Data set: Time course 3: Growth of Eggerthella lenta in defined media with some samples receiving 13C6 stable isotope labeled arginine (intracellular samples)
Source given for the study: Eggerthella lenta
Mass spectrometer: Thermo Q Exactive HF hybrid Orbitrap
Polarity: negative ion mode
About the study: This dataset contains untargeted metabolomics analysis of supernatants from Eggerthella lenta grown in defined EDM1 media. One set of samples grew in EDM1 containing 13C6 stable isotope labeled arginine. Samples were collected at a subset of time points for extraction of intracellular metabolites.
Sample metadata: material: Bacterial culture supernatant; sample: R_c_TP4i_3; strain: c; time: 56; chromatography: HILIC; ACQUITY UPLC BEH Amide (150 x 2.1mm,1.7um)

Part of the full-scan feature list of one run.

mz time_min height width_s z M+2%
223.9087 8.65 5.9e4 5 - -
273.8912 8.65 5.5e4 5 - -
316.9094 8.65 3.5e4 7 - -
271.9478 8.65 3.3e4 5 - -
249.9658 8.65 2.9e4 9 - -
229.9014 8.65 2.5e4 5 - -
184.9159 8.65 2.4e4 5 - -
146.9688 8.65 2.2e4 10 - -
317.9529 8.65 2.2e4 5 - -
339.9348 8.65 1.8e4 3 - -
115.9254 8.65 1.8e4 7 - -
224.9086 8.65 1.7e4 4 - -
144.9263 8.65 1.7e4 7 - -
232.9447 8.65 1.6e4 7 - -
298.9408 8.65 1.5e4 6 - -
257.8567 8.65 1.4e4 13 - -
274.8912 8.65 1.4e4 5 - -
335.8914 8.65 1.4e4 6 - -
237.8713 8.65 1.4e4 6 - -
285.9088 8.65 1.3e4 5 - -
213.8799 8.67 1.3e5 6 - -
129.9758 8.67 1.1e5 4 - -
177.9031 8.67 7.8e4 7 - -
215.8768 8.67 5.6e4 6 - -
163.8974 8.67 5.5e4 7 - -
164.9570 8.67 4.7e4 5 - -
258.9160 8.67 4.3e4 5 - -
326.9037 8.67 3.1e4 4 - -
196.8948 8.67 2.8e4 7 - -
146.9982 8.67 2.8e4 6 - -
180.9730 8.67 2.2e4 3 - -
192.9002 8.67 2.1e4 6 - -
102.9569 8.67 2.1e4 4 - -
180.8997 8.67 1.9e4 5 - -
212.1305 8.67 1.8e4 12 - -
207.9187 8.67 1.8e4 5 - -
194.9243 8.67 1.7e4 7 - -
153.8686 8.67 1.6e4 5 - -
144.9554 8.67 1.5e4 14 - -
131.0463 8.67 1.4e4 3 - -
170.8333 8.67 1.4e4 3 - -
146.9350 8.67 1.4e4 3 - -
315.8337 8.67 1.3e4 4 - -
101.9809 8.67 1.3e4 6 - -
160.8421 8.67 1.3e4 5 - -
178.9033 8.67 1.3e4 5 - -
145.0700 8.67 1.3e4 13 - -
294.8310 8.67 1.3e4 6 - -
238.8702 8.67 1.3e4 5 - -
265.8511 8.67 1.2e4 5 - -
255.8223 8.67 1.2e4 5 - -
154.9283 8.67 1.2e4 19 - -
162.8392 8.67 1.1e4 4 - -
214.8799 8.68 2.9e4 6 - -
187.8611 8.68 2.4e4 5 - -
257.8195 8.68 1.7e4 5 - -
189.8581 8.68 1.1e4 5 - -
159.9392 8.69 1.6e4 7 - -
155.8657 8.69 1.2e4 5 - -
214.0334 8.70 1.7e5 4 1 -
102.0560 8.70 1.5e5 2 - -
236.0153 8.70 9.5e4 3 - -
183.9707 8.70 8.9e4 3 - -
266.0048 8.70 7.0e4 3 - -
168.0278 8.70 6.7e4 3 - -
285.9638 8.70 5.4e4 3 - -
313.9584 8.70 3.9e4 3 - -
253.0056 8.70 3.3e4 3 - -
235.9418 8.70 2.8e4 3 - -
273.0698 8.70 2.7e4 9 - -
304.0028 8.70 2.6e4 3 - -
287.9868 8.70 2.4e4 3 - -
171.9106 8.70 2.2e4 8 - -
115.8989 8.70 2.1e4 5 - -
262.9610 8.70 2.1e4 3 - -
91.0076 8.70 2.1e4 8 - -
116.9064 8.70 1.9e4 15 - -
116.9526 8.70 1.9e4 3 - -
297.9425 8.70 1.5e4 3 - -
305.0080 8.70 1.4e4 3 - -
286.9741 8.72 1.2e5 4 - -
90.9880 8.72 5.3e4 15 - -
204.0045 8.72 2.8e4 3 - -
354.9615 8.72 2.6e4 3 - -
204.9321 8.72 1.8e4 14 - -
365.9301 8.72 1.6e4 3 - -
267.9531 8.72 1.4e4 4 - -
238.9130 8.72 1.4e4 4 - -
239.9036 8.72 1.2e4 4 - -
246.9274 8.72 1.1e4 12 - -
130.0509 8.74 1.5e5 17 - -
321.1418 8.74 1.4e5 3 - -
111.0200 8.74 1.4e5 37 - -
231.9992 8.74 5.0e4 11 - -
102.9320 8.74 3.8e4 12 - -
231.9209 8.74 3.4e4 10 - -
123.0089 8.74 1.7e4 2 - -
230.0239 8.75 1.3e5 6 - -
116.0717 8.75 1.1e5 39 - -
231.8665 8.75 5.0e4 11 - -
580.2003 8.75 5.0e4 5 - -
231.9944 8.75 4.5e4 11 - -
220.0941 8.75 4.3e4 3 - -
259.1049 8.75 3.5e4 5 - -
752.2875 8.75 3.3e4 4 - -
189.9402 8.75 2.7e4 11 - -
249.9425 8.75 2.5e4 11 - -
89.0052 8.75 2.1e4 8 - -
188.9459 8.75 2.1e4 8 - -
501.0807 8.75 2.1e4 7 - -
213.0135 8.75 1.9e4 5 - -
158.9390 8.75 1.9e4 9 - -
456.1442 8.75 1.7e4 8 - -
102.9378 8.75 1.1e4 6 - -
132.0797 8.76 8.7e4 4 - -
87.2965 8.76 7.7e4 4 - -
87.2982 8.76 5.8e4 4 - -
174.7371 8.76 4.4e4 3 - -
173.4432 8.76 4.1e4 5 - -
114.0561 8.76 3.6e4 6 - -
490.1124 8.76 2.8e4 5 - -
141.0306 8.76 2.3e4 8 - -
100.9353 8.76 2.1e4 10 - -
68.0142 8.76 1.7e4 27 - -
233.1548 8.76 1.7e4 36 - -
315.0167 8.76 1.4e4 4 - -
387.1401 8.77 2.8e4 5 - -
238.0813 8.77 1.7e4 5 - -
85.9466 8.77 1.6e4 6 - -
576.2050 8.77 1.5e4 3 - -
391.8714 8.77 1.4e4 25 - -
92.7922 8.77 1.2e4 5 - -
238.0875 8.78 7.2e4 6 - -
135.0298 8.78 6.0e4 9 - -
775.2778 8.78 2.6e4 5 - -
359.0277 8.78 2.3e4 5 - -
147.0299 8.78 2.1e4 8 - -
100.9150 8.78 2.0e4 10 - -
210.0651 8.80 1.6e5 7 - -
568.2443 8.80 1.0e5 6 1 -
147.9270 8.80 2.0e4 7 - -
103.0401 8.80 1.9e4 14 - -
276.0128 8.80 1.6e4 8 - -
84.0091 8.80 1.5e4 9 - -
175.9303 8.80 1.5e4 4 - -
259.0661 8.81 1.4e5 7 1 -
294.0474 8.81 8.7e4 9 - -
449.1093 8.81 8.0e4 5 1 22
212.0631 8.81 5.0e4 9 - -
231.8644 8.81 4.0e4 8 - -
491.1257 8.81 2.5e4 6 - -
142.9442 8.81 1.7e4 12 - -
494.1070 8.81 1.5e4 4 - -
429.1250 8.81 1.3e4 4 - -
257.0110 8.82 5.4e4 9 - -
439.1540 8.82 5.1e4 4 - -
314.0065 8.82 4.8e4 6 - -
439.0803 8.82 2.7e4 4 - -
517.0966 8.82 1.4e4 4 - -
352.9991 8.82 1.3e4 6 - -
171.9470 8.83 2.2e4 23 - -
159.9392 8.83 1.5e4 24 - -
212.1335 8.83 1.5e4 5 - -
117.0433 8.83 1.4e4 5 - -
248.9220 8.84 1.3e5 9 1 -
310.0635 8.84 8.9e4 6 1 -
320.0189 8.84 6.2e4 11 1 26
90.9885 8.84 4.8e4 4 - -
388.0066 8.84 3.9e4 6 - -
232.0471 8.84 3.8e4 11 - -
231.8699 8.84 3.0e4 4 - -
115.8989 8.84 2.7e4 5 - -
61.9798 8.84 2.5e4 8 - -
119.9075 8.84 1.7e4 22 - -
143.9156 8.84 1.5e4 14 - -
379.0252 8.84 1.2e4 8 - -
258.0498 8.84 1.2e4 8 - -
214.0811 8.84 1.2e4 7 - -
378.0508 8.86 2.7e4 6 - -
221.9027 8.86 2.0e4 5 - -
327.0537 8.86 1.7e4 6 - -
112.9644 8.86 1.5e4 4 - -
100.9151 8.86 1.4e4 5 - -
234.0442 8.86 1.4e4 6 - -
163.8974 8.87 6.6e4 23 - -
171.9106 8.87 1.9e4 24 - -
240.8710 8.87 1.8e4 14 - -
455.9942 8.87 1.5e4 8 - -
172.0228 8.87 1.4e4 15 - -
300.0346 8.87 1.4e4 5 - -
165.0226 8.87 1.2e4 24 - -
206.9060 8.87 1.1e4 8 - -
223.9087 8.88 6.0e4 22 - -
160.9356 8.88 5.5e4 24 - -
273.8912 8.88 4.5e4 21 - -
299.9192 8.88 3.7e4 22 - -
140.9861 8.88 3.1e4 27 - -
165.8945 8.88 2.5e4 22 - -
316.9094 8.88 1.8e4 21 - -
362.0353 8.88 1.7e4 8 - -
144.9553 8.88 1.5e4 12 - -
275.8799 8.88 1.3e4 20 - -
172.9580 8.88 1.2e4 21 - -
115.9433 8.90 3.2e4 8 - -
192.9001 8.90 2.4e4 22 - -
116.9518 8.90 2.2e4 13 - -
212.1308 8.90 1.5e4 17 - -
237.8712 8.90 1.2e4 21 - -
387.1149 8.91 6.2e4 3 - -
404.1049 8.91 4.8e4 3 - -
216.8770 8.91 1.3e4 7 - -
146.9980 8.92 2.5e4 10 - -
137.0357 8.92 1.7e4 28 - -
85.0044 8.92 1.2e4 24 - -
99.9259 8.94 1.6e5 18 - -
130.0510 8.94 1.4e5 4 - -
177.9032 8.94 7.1e4 22 - -
195.9059 8.94 3.3e4 22 - -
187.8611 8.94 3.0e4 20 - -
229.9011 8.94 2.9e4 20 - -
94.9807 8.94 1.6e4 24 - -
101.9809 8.94 1.4e4 20 - -
146.9714 8.94 1.4e4 7 - -
239.9033 8.94 1.3e4 22 - -
193.0700 8.94 1.3e4 26 - -
225.8974 8.94 1.3e4 21 - -
63.9926 8.94 1.1e4 24 - -
258.9160 8.95 6.0e4 21 - -
167.9972 8.95 4.1e4 5 - -
265.8511 8.95 2.6e4 18 - -
285.9087 8.95 2.2e4 22 - -
178.9033 8.95 1.6e4 18 - -
168.8363 8.95 1.5e4 15 - -
140.9175 8.95 1.5e4 9 - -
238.8702 8.95 1.5e4 13 - -
267.8481 8.95 1.4e4 18 - -
129.9758 8.96 1.5e5 8 - -
160.8421 8.96 1.9e4 20 - -
195.8553 8.96 1.2e4 16 - -
130.0509 8.97 1.1e5 5 - -
136.8917 8.97 6.3e4 22 - -
394.8909 8.97 2.2e4 18 - -
335.8914 8.97 1.9e4 22 - -
172.8305 8.97 1.5e4 13 - -
224.9087 8.98 1.6e4 21 - -
328.9040 8.98 1.4e4 19 - -
197.9632 9.00 5.8e4 21 - -
134.8651 9.00 4.8e4 23 - -
201.9062 9.01 6.0e4 20 - -
207.9187 9.01 4.3e4 20 - -
102.9569 9.01 3.7e4 20 - -
248.9606 9.01 3.5e4 20 - -
170.8333 9.01 2.5e4 15 - -
121.9440 9.01 2.4e4 20 - -
116.9054 9.01 2.3e4 8 - -
254.9266 9.01 2.3e4 18 - -
189.8580 9.01 2.1e4 19 - -
316.9480 9.01 2.0e4 19 - -
162.8391 9.01 1.9e4 20 - -
147.9630 9.01 1.6e4 20 - -
144.8912 9.01 1.5e4 11 - -
209.9191 9.01 1.4e4 19 - -
118.9327 9.01 1.2e4 24 - -
135.8948 9.02 2.2e4 21 - -
112.9633 9.02 1.7e4 13 - -
167.8368 9.02 1.5e4 8 - -
422.9541 9.04 1.3e4 4 - -
104.9539 9.04 1.2e4 20 - -
343.8938 9.04 1.2e4 15 - -
323.0288 9.05 1.2e5 5 1 -
102.9488 9.05 3.6e4 29 - -
184.9160 9.05 2.9e4 20 - -
148.9702 9.05 2.6e4 20 - -
243.8994 9.05 2.6e4 16 - -
136.8631 9.05 2.4e4 22 - -
391.0165 9.05 1.9e4 5 - -
294.8311 9.05 1.7e4 17 - -
256.8466 9.05 1.4e4 18 - -
128.0092 9.05 1.2e4 19 - -
180.9731 9.06 3.5e4 20 - -
214.1310 9.06 3.3e4 4 - -
260.9163 9.06 1.8e4 18 - -
197.8900 9.06 1.3e4 19 - -
170.8710 9.06 1.3e4 19 - -
132.8679 9.07 7.5e4 22 - -
119.9470 9.07 6.7e4 20 - -
91.0203 9.07 4.6e4 12 - -
115.9249 9.07 3.5e4 9 - -
146.9687 9.07 3.3e4 15 - -
146.9991 9.07 2.7e4 10 - -
116.9306 9.07 1.9e4 12 - -
236.8875 9.07 1.6e4 20 - -
169.8341 9.07 1.5e4 16 - -
144.9432 9.07 1.5e4 24 - -
252.9036 9.07 1.1e4 17 - -
326.9036 9.09 4.8e4 21 - -
96.9601 9.09 3.5e4 37 - -
180.8997 9.09 3.0e4 21 - -
146.9347 9.09 2.1e4 7 - -
144.9262 9.09 1.6e4 5 - -
159.8869 9.09 1.6e4 22 - -
112.9643 9.09 1.6e4 8 - -
146.9725 9.09 1.5e4 12 - -
178.0510 9.09 1.3e4 27 - -
219.8456 9.09 1.3e4 20 - -
146.9729 9.09 1.2e4 11 - -
128.0628 9.09 1.2e4 14 - -
100.9530 9.09 1.2e4 17 - -
226.9094 9.09 1.2e4 17 - -
113.9263 9.10 9.1e4 12 - -
115.9438 9.10 3.2e4 8 - -
116.9523 9.10 2.2e4 10 - -
113.0080 9.10 1.7e4 17 - -
91.0083 9.10 1.7e4 3 - -
212.1332 9.10 1.4e4 11 - -
408.8235 9.10 1.2e4 18 - -
128.0376 9.10 1.1e4 32 - -
215.8769 9.11 6.0e4 22 - -
91.0194 9.11 4.9e4 5 - -
214.8799 9.11 3.9e4 21 - -
281.8724 9.11 1.5e4 17 - -
275.9061 9.11 1.4e4 19 - -
322.9141 9.11 1.2e4 18 - -
116.0585 9.11 1.2e4 10 - -
372.0308 9.13 8.6e4 4 - -
449.9740 9.13 3.7e4 4 - -
448.0262 9.13 2.8e4 4 - -
199.8512 9.13 2.5e4 21 - -
440.0186 9.13 2.3e4 4 - -
240.9111 9.13 1.2e4 18 - -
317.8305 9.13 1.2e4 19 - -
212.0160 9.13 1.2e4 4 - -
315.8336 9.14 1.5e4 19 - -
213.8799 9.15 1.6e5 21 - -
257.8194 9.15 3.6e4 18 - -
148.9188 9.15 1.4e4 35 - -
78.9591 9.16 4.3e4 19 - -
255.8224 9.16 3.5e4 19 - -
115.8987 9.16 2.6e4 8 - -
116.9062 9.16 1.9e4 8 - -
147.0000 9.16 1.8e4 4 - -
259.8164 9.16 1.3e4 16 - -
192.9114 9.16 1.3e4 21 - -
386.8417 9.16 1.3e4 21 - -
181.9473 9.18 7.3e4 21 - -
90.9884 9.18 4.8e4 9 - -
232.9443 9.18 4.3e4 19 - -
264.8821 9.18 3.9e4 17 - -
153.8686 9.18 3.1e4 21 - -
332.8695 9.18 2.2e4 16 - -
115.9445 9.18 2.2e4 5 - -
154.9283 9.18 2.1e4 17 - -
155.8657 9.18 1.6e4 22 - -
144.8926 9.18 1.2e4 8 - -
164.9571 9.19 1.6e5 17 - -
161.9137 9.19 6.9e4 18 - -
61.9975 9.19 2.9e4 10 - -
137.0244 9.19 1.4e4 25 - -
210.9626 9.20 8.4e4 2 - -
216.8538 9.20 8.3e4 3 - -
532.8419 9.20 8.1e4 2 - -
188.9417 9.20 7.6e4 2 - -
346.8429 9.20 5.8e4 3 - -
390.8710 9.20 5.2e4 4 - -
336.8876 9.20 4.9e4 3 - -
179.8921 9.20 4.8e4 2 - -
564.7787 9.20 4.6e4 5 - -
198.9179 9.20 4.3e4 3 - -
186.9341 9.20 4.2e4 3 - -
185.9474 9.20 4.1e4 3 - -
189.9404 9.20 2.1e4 4 - -
132.9463 9.20 1.8e4 6 - -
157.9312 9.20 1.7e4 4 - -
88.9881 9.20 1.4e4 5 - -
348.8435 9.20 1.3e4 2 - -
242.8998 9.20 1.2e4 5 - -
444.8200 9.22 1.3e5 12 - -
296.8203 9.22 1.2e5 3 - -
116.0717 9.22 1.1e5 27 - -
387.8466 9.22 6.8e4 3 - -
259.8585 9.22 6.3e4 3 - -
152.0023 9.22 5.4e4 5 - -
357.8356 9.22 3.6e4 3 - -
98.9490 9.22 1.9e4 17 - -
639.7661 9.23 2.6e4 9 - -
428.8563 9.23 1.9e4 4 - -
194.9939 9.24 1.3e5 5 - -
293.0107 9.24 5.2e4 6 - -
91.0188 9.24 4.4e4 7 - -
176.9769 9.24 3.2e4 5 - -
178.9401 9.25 6.5e4 11 - -
176.8932 9.25 6.1e4 10 - -
194.9601 9.25 4.7e4 9 - -
80.9633 9.25 3.9e4 7 - -
176.9450 9.25 3.3e4 10 - -
295.8720 9.25 2.7e4 11 - -
62.9639 9.25 1.9e4 5 - -
156.0125 9.25 1.6e4 84 - -
258.0807 9.25 1.4e4 13 - -
472.8154 9.25 1.3e4 10 - -
